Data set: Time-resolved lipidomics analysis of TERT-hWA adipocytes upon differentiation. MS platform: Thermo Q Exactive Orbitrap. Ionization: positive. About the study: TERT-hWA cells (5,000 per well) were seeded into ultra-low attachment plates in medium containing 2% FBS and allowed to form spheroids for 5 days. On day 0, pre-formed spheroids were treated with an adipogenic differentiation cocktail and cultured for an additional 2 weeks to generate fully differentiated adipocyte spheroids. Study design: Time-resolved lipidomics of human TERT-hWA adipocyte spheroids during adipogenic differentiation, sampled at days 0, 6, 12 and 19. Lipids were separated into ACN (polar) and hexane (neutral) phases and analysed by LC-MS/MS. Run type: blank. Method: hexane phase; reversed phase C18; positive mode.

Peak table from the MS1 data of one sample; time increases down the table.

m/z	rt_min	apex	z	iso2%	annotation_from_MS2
399.251	1.88	6.2e5	1	-
259.191	1.88	6.0e5	1	-
304.249	1.88	5.4e5	1	-
419.317	1.88	3.5e5	2	-
361.222	1.88	3.2e5	1	-	Tributyl citrate, C18H32O7 [M+H]+
378.249	1.88	2.9e5	1	-
273.185	1.88	2.5e5	1	-
820.600	1.88	2.5e5	1	-
444.309	1.88	2.3e5	-	-
776.574	1.93	4.5e5	1	13
732.547	1.97	7.0e5	1	9
688.521	2.02	1.0e6	1	9
644.495	2.06	1.4e6	1	8
526.396	2.06	2.4e5	1	-	C26H56NO9+
600.468	2.11	1.8e6	1	7
482.369	2.11	3.0e5	1	-	C24H52NO8+
438.343	2.15	3.1e5	1	-	C22H48NO7+
556.442	2.20	2.4e6	1	7
634.453	2.20	3.2e5	1	-
394.317	2.20	2.7e5	1	-
368.280	2.20	2.0e5	-	-
512.416	2.24	2.8e6	1	5	C26H58NO8+
590.427	2.24	5.7e5	1	7
468.390	2.29	3.1e6	1	5
546.401	2.29	1.1e6	1	7	C29H56NO8+
448.291	2.29	1.0e6	1	-
403.233	2.29	4.7e5	1	-
424.364	2.38	3.2e6	1	4
502.374	2.38	2.3e6	1	5
452.395	2.38	3.2e5	1	-
458.348	2.42	2.8e6	1	5
486.379	2.42	4.5e5	1	-
380.337	2.47	2.6e6	1	3
408.369	2.47	6.2e5	1	-
363.311	2.47	3.4e5	1	-	C20H43O5+
332.280	2.47	2.0e5	1	-
414.322	2.51	2.6e6	1	3	C23H44NO5+
336.311	2.51	1.5e6	1	2
364.342	2.51	7.8e5	1	-
442.353	2.51	7.6e5	1	4	C25H48NO5+
319.285	2.51	3.1e5	1	-
368.280	2.51	2.6e5	1	-
340.248	2.51	2.3e5	1	-
370.295	2.56	1.5e6	1	3	C21H40NO4+
398.327	2.56	9.9e5	1	4
320.316	2.60	5.2e5	1	-
496.385	2.60	2.2e5	1	-
343.203	2.65	1.9e6	1	-	C18H32O4P+
388.261	2.65	1.5e6	1	-
354.300	2.65	2.4e5	1	-
452.358	2.74	2.4e5	-	-
600.469	2.78	2.5e5	1	-	C30H66NO10+
556.443	2.83	3.6e5	1	-
408.332	2.83	2.9e5	1	-
408.230	2.88	3.7e5	1	-
512.417	2.92	5.0e5	1	-	C26H58NO8+
388.270	2.92	2.1e5	-	-
468.390	3.01	6.2e5	1	-	C24H54NO7+
364.306	3.01	3.1e5	1	-
414.322	3.05	3.4e5	1	-
508.189	3.05	2.9e5	1	26
424.364	3.10	7.0e5	1	-
560.416	3.14	2.8e5	1	-
380.337	3.19	8.3e5	1	-
334.332	3.19	3.6e5	-	-
289.274	3.23	2.4e5	1	-
336.311	3.28	8.1e5	1	-
364.342	3.28	4.4e5	1	-
516.390	3.28	3.6e5	1	-
319.285	3.28	2.9e5	-	-
320.316	3.37	5.2e5	1	-
306.301	3.37	2.8e5	1	-
275.258	3.41	4.9e5	1	-
292.285	3.41	4.2e5	1	-
315.232	3.45	3.0e6	1	-
472.364	3.45	3.6e5	1	-
420.332	3.45	2.6e5	-	-
492.333	3.50	2.0e5	1	-
360.311	3.59	1.2e6	1	-
315.253	3.59	7.1e5	-	-	Dibutyl sebacate, C18H34O4 [M+H]+
332.280	3.59	3.7e5	-	-
337.235	3.59	2.4e5	-	-
428.338	3.63	3.4e5	1	-
432.332	3.90	6.6e6	1	4
404.301	3.90	5.2e6	1	3	C21H42NO6+
409.256	3.90	2.1e6	1	-
425.230	3.90	8.4e5	1	-
271.191	3.90	4.3e5	-	-	C15H27O4+
384.311	3.90	2.3e5	1	-
367.227	3.99	1.1e7	1	4	C24H31O3+
350.327	3.99	3.6e5	-	-	C19H44NO4+
374.269	4.03	1.5e6	1	-
402.301	4.03	1.2e6	1	-
540.448	4.12	2.6e5	1	-
412.285	4.17	6.1e6	1	4
389.209	4.17	1.1e6	1	4
384.254	4.17	1.1e6	1	-	C24H34NO3+
430.235	4.17	3.0e5	1	-
405.183	4.17	2.5e5	1	-
554.177	4.21	5.0e5	1	31
496.421	4.21	3.7e5	1	-	C26H58NO7+
582.208	4.21	2.6e5	1	34
341.248	4.30	2.5e5	-	-
452.395	4.34	4.4e5	1	-
408.369	4.43	5.3e5	1	-
504.324	4.48	3.2e5	-	-
355.227	4.48	2.6e5	1	-
459.266	4.48	2.2e5	-	-
425.305	4.52	2.7e5	1	-
364.342	4.57	4.4e5	1	-
431.385	4.66	3.5e5	1	-
408.311	4.66	2.1e5	1	-
348.347	4.70	2.2e5	1	-
353.248	4.75	3.3e5	1	-
352.240	4.75	3.1e5	-	-
374.222	4.75	3.0e5	1	-
390.196	4.75	2.0e5	-	-
472.379	4.84	2.1e5	1	-
902.395	4.88	5.6e5	1	-
930.427	4.88	4.0e5	1	-
431.385	5.02	4.1e5	1	-
421.274	5.15	3.2e5	1	-
411.290	5.15	3.0e5	-	-
448.321	5.20	1.1e6	1	-
317.305	5.20	3.5e5	1	-	C19H41O3+
362.363	5.20	2.3e5	1	-
628.195	5.24	8.0e5	1	34
527.374	5.24	3.8e5	-	-
572.432	5.24	3.6e5	-	-
656.227	5.24	2.1e5	1	35
399.290	5.33	4.3e5	-	-
284.295	5.38	2.3e6	1	-
634.447	5.38	1.4e6	1	-
571.379	5.38	7.0e5	1	-
606.416	5.38	4.1e5	-	-
611.371	5.38	3.7e5	-	-
444.347	5.38	3.4e5	-	-
436.342	5.56	2.3e7	1	5
391.284	5.56	2.3e7	1	-
413.266	5.56	1.1e7	1	4
429.241	5.56	2.6e6	1	6
803.543	5.56	8.9e5	1	15
454.293	5.56	4.8e5	1	-
492.405	5.56	4.7e5	1	-
422.327	5.56	4.3e5	1	-
310.311	5.60	3.2e5	1	-
450.358	5.60	2.1e5	1	-
416.374	5.74	3.1e7	1	4
371.316	5.74	3.0e7	1	3	Di(2-ethylhexyl) adipate, C22H42O4 [M+H]+
393.298	5.74	1.8e7	1	3
388.342	5.74	1.3e7	1	3	C22H42O4 [M+NH4]+
409.272	5.74	2.4e6	1	6
783.575	5.74	9.3e5	1	13
259.191	5.74	7.3e5	1	-
402.358	5.74	5.7e5	1	-
444.405	5.74	3.7e5	-	-
472.436	5.74	3.7e5	-	-
460.306	5.74	3.1e5	-	-
458.421	5.74	2.3e5	-	-
430.390	5.74	2.1e5	-	-
442.332	5.78	6.1e5	1	-
470.363	5.78	5.9e5	1	-
425.305	5.78	5.7e5	1	-
336.326	5.78	2.8e5	-	-
590.397	5.83	5.5e5	1	-
545.340	5.83	3.6e5	1	10
562.366	5.83	2.7e5	1	-
368.235	5.92	3.4e5	-	-
476.329	5.96	2.4e6	1	5
478.178	5.96	2.8e5	1	23
560.423	5.96	2.5e5	1	-
497.259	5.96	2.3e5	1	-
504.361	6.01	4.1e6	1	6
459.303	6.01	8.2e5	-	-
481.285	6.05	6.7e5	1	7
338.342	6.05	4.0e5	1	-
538.145	6.10	3.2e5	1	30
702.214	6.14	6.8e5	1	45
983.565	6.14	2.6e5	1	29
464.374	6.32	2.0e6	1	6
419.316	6.32	1.8e6	1	4
441.298	6.32	1.4e6	1	-
457.272	6.32	3.9e5	1	-
368.425	6.32	2.2e5	-	-
548.387	6.50	5.2e6	1	7
503.329	6.50	3.6e6	1	6
520.356	6.50	2.1e6	1	-
442.332	6.50	1.8e6	1	-
470.363	6.50	1.4e6	1	-
425.305	6.50	1.1e6	1	-
525.311	6.50	6.1e5	1	-
604.450	6.50	4.4e5	1	-
590.434	6.50	2.1e5	-	-
576.418	6.50	2.0e5	-	-
541.285	6.50	2.0e5	-	-
450.337	6.54	4.0e5	1	-
604.400	6.54	4.0e5	1	-
472.319	6.54	2.2e5	1	-
634.447	6.59	3.4e5	1	-
381.279	6.59	2.0e5	-	-
312.326	6.72	1.1e6	1	-
471.288	6.72	2.4e5	-	-
338.342	6.81	2.5e7	1	3	C22H44NO+
675.677	6.81	2.2e6	1	-	C44H87N2O2+
478.390	6.81	1.9e6	1	5
360.324	6.81	1.8e6	1	3
433.332	6.81	1.8e6	1	5
455.314	6.81	1.5e6	1	5
383.400	6.81	5.3e5	1	-
355.368	6.81	4.2e5	-	-
697.658	6.81	2.6e5	-	-	C44H86N2NaO2+
376.298	6.81	2.3e5	1	-
573.394	6.90	4.4e5	1	-
618.452	6.90	3.3e5	1	-
914.432	6.94	4.0e5	1	-
891.356	6.94	2.2e5	-	-
886.400	6.94	2.0e5	1	-
612.164	7.03	3.9e5	1	38
552.197	7.07	6.3e5	1	29
776.233	7.07	4.6e5	-	-
777.234	7.07	3.8e5	1	36
647.423	7.12	6.3e5	1	12
710.491	7.12	5.2e5	1	-
432.327	7.21	2.1e5	-	-
520.437	7.29	3.0e5	-	-
447.347	7.34	1.8e7	1	5
492.405	7.34	1.6e7	1	6	C30H54NO4+
469.329	7.34	1.2e7	1	5
485.303	7.34	3.1e6	1	6
915.669	7.34	1.2e6	1	21
534.395	7.34	4.5e5	1	-	C35H52NO3+
510.356	7.34	2.4e5	1	-
366.373	7.38	2.0e5	-	-
616.437	7.43	8.9e5	1	10
571.379	7.43	4.2e5	1	-
515.316	7.43	4.0e5	1	-
358.251	7.43	2.4e5	1	-
593.361	7.43	2.1e5	-	-
525.300	7.47	3.6e5	1	-
472.437	7.57	2.8e5	1	-
444.405	7.57	2.0e5	1	-
425.363	7.66	6.3e5	1	-
548.468	7.66	4.4e5	1	-
534.452	7.66	3.1e5	1	-
470.421	7.70	5.7e5	1	-
506.421	7.79	2.1e6	1	7	C31H56NO4+
461.363	7.79	2.1e6	1	5
483.345	7.79	1.9e6	1	5
499.319	7.83	4.7e5	1	7
432.301	7.88	3.2e5	-	-
513.301	7.92	2.0e5	1	-
850.252	8.06	3.6e5	1	67
516.427	8.06	2.9e5	1	-	C29H54O6 [M+NH4]+
694.460	8.06	2.7e5	1	-
521.382	8.06	2.2e5	1	-	C29H54O6 [M+Na]+
722.492	8.06	2.0e5	1	-
366.373	8.15	4.0e5	1	-
686.183	8.15	3.3e5	1	44
490.393	8.19	2.3e5	1	-
626.216	8.24	7.6e5	1	38
553.391	8.38	7.3e5	1	-
531.409	8.38	5.1e5	1	-
576.467	8.38	3.3e5	1	-
547.379	8.38	2.7e5	1	-
569.385	8.42	2.2e5	1	-
722.528	8.56	6.9e5	1	12
677.471	8.60	5.7e5	1	-
1194.820	8.65	2.4e5	1	44
924.271	9.05	2.6e5	1	74
652.450	9.10	2.9e5	1	-
547.400	9.33	3.8e6	1	8
569.382	9.33	2.6e6	1	97
616.437	9.33	2.6e6	1	10
592.458	9.33	1.7e6	1	8
585.356	9.33	7.2e5	1	-
588.406	9.33	6.2e5	1	-
593.361	9.33	4.8e5	1	-
609.335	9.33	4.7e5	1	-
738.523	9.33	3.8e5	1	-
647.423	9.33	2.9e5	1	-
610.409	9.33	2.1e5	1	-
544.458	9.33	2.0e5	1	-	C31H58O6 [M+NH4]+
700.235	9.41	4.1e5	1	50
536.166	9.51	2.5e6	1	29
255.059	9.68	2.2e5	-	-
514.309	10.00	1.2e6	1	8
1070.652	10.00	3.5e5	1	-
1047.576	10.00	2.1e5	1	-
571.379	10.22	1.0e6	1	10
616.437	10.22	7.2e5	1	9
509.505	10.22	4.3e5	1	8	C32H65N2O2+
588.406	10.22	2.9e5	1	-
554.563	10.22	2.3e5	1	-
531.487	10.22	2.3e5	1	-
658.520	10.31	1.3e6	1	12
630.489	10.31	5.3e5	1	-
393.315	10.31	3.8e5	1	-
553.424	10.31	2.8e5	1	-
635.444	10.31	2.2e5	1	-
531.442	10.35	2.5e5	1	-
576.500	10.35	2.0e5	1	-
513.371	10.40	8.7e5	1	-
492.442	10.40	2.1e5	1	-	C31H58NO3+
335.126	10.44	3.2e5	1	-
383.204	10.44	2.2e5	1	-
301.141	10.49	6.4e5	-	-
587.465	10.53	3.3e5	-	-
582.510	10.53	3.2e5	-	-	DG 32:2, C35H64O5 [M+NH4]+
608.526	10.53	2.9e5	-	-
563.467	10.58	7.0e5	1	-	C35H63O5+
580.494	10.58	2.4e5	-	-
702.413	10.62	2.1e6	-	-
726.462	10.62	1.9e6	1	13
722.527	10.62	8.0e5	-	-
663.501	10.62	5.4e5	1	-
708.447	10.62	4.0e5	1	-
750.524	10.62	3.6e5	1	-
745.491	10.62	3.4e5	1	-
819.531	10.62	2.7e5	-	-
708.562	10.62	2.5e5	1	-
721.508	10.62	2.4e5	-	-
663.454	10.66	1.4e8	1	11	Tris(2,4-di-tert-butylphenyl)phosphate, C42H63O4P [M+H]+
680.480	10.66	1.3e8	1	11
708.511	10.66	6.0e7	1	12
685.435	10.66	2.0e7	1	11
764.574	10.66	1.5e7	1	15
723.510	10.66	6.3e6	1	14
750.558	10.66	5.2e6	1	16
736.542	10.66	3.2e6	1	15
694.496	10.66	2.2e6	1	9
778.590	10.66	1.2e6	1	15
753.424	10.66	6.9e5	1	15
824.522	10.66	5.1e5	1	23
792.606	10.66	4.8e5	1	-
821.410	10.66	4.0e5	1	-
743.391	10.66	2.5e5	-	-
796.563	10.66	2.2e5	1	-
610.184	10.75	8.9e6	1	38
701.409	10.75	4.3e6	-	-
703.414	10.75	6.7e5	1	-
629.457	10.94	3.7e5	1	-
731.467	11.03	4.3e5	1	16
532.440	11.07	2.2e5	-	-
550.218	11.07	2.1e5	1	28
537.396	11.12	3.5e5	1	-
358.201	11.25	4.7e5	-	-
436.343	11.34	1.2e6	1	-
520.473	11.38	3.0e5	1	-
324.217	11.43	6.9e5	-	-	C18H30NO4+
634.541	11.56	2.3e5	1	-
715.473	11.56	2.2e5	1	-
358.251	11.65	2.1e5	-	-
537.536	11.74	1.4e7	1	8
559.518	11.74	7.0e6	1	7
582.594	11.74	5.6e6	1	8
638.656	11.74	7.2e5	1	10
575.492	11.74	6.6e5	1	9
624.641	11.74	2.8e5	1	-
684.203	11.83	1.1e7	1	50
632.504	11.83	2.0e6	1	11
660.535	11.83	1.1e6	1	13
653.433	11.83	9.6e5	1	14
637.459	11.83	4.5e5	1	-
615.498	11.88	2.4e5	1	-
610.541	11.88	2.0e5	1	-
722.515	11.97	1.7e6	1	15
727.470	11.97	1.2e6	1	15
750.546	11.97	8.0e5	1	17
743.444	11.97	3.9e5	1	18
705.488	11.97	3.6e5	1	-
589.481	12.01	7.0e5	1	8
584.526	12.01	4.8e5	1	-	DG 32:1, C35H66O5 [M+NH4]+
605.455	12.01	2.1e5	1	-
679.432	12.06	5.7e5	1	13
724.490	12.06	5.0e5	1	-
717.387	12.06	2.6e5	1	-
255.059	12.10	2.4e5	-	-
744.170	12.15	3.1e5	1	53
372.066	12.19	2.1e5	-	-
569.434	12.32	5.5e5	1	-
666.531	12.32	4.4e5	1	-
671.487	12.32	4.2e5	1	-
694.562	12.32	2.5e5	1	-
624.237	12.37	3.4e6	1	40
548.505	12.37	6.5e5	-	-
576.536	12.37	3.3e5	-	-
652.552	12.46	9.6e5	1	-
657.507	12.46	7.7e5	1	11
680.583	12.46	3.1e5	1	-
673.481	12.46	3.0e5	1	-
626.536	12.59	6.0e5	1	10
631.492	12.59	5.0e5	1	7
654.566	12.59	2.0e5	1	-
610.541	12.64	3.1e5	1	-
533.458	12.82	2.1e5	-	-
548.504	12.91	2.4e8	1	8	C35H66NO3+
475.415	12.91	8.5e6	1	6
531.478	12.91	3.8e6	1	7
419.352	12.91	1.9e6	1	5
562.520	12.91	1.5e6	1	8
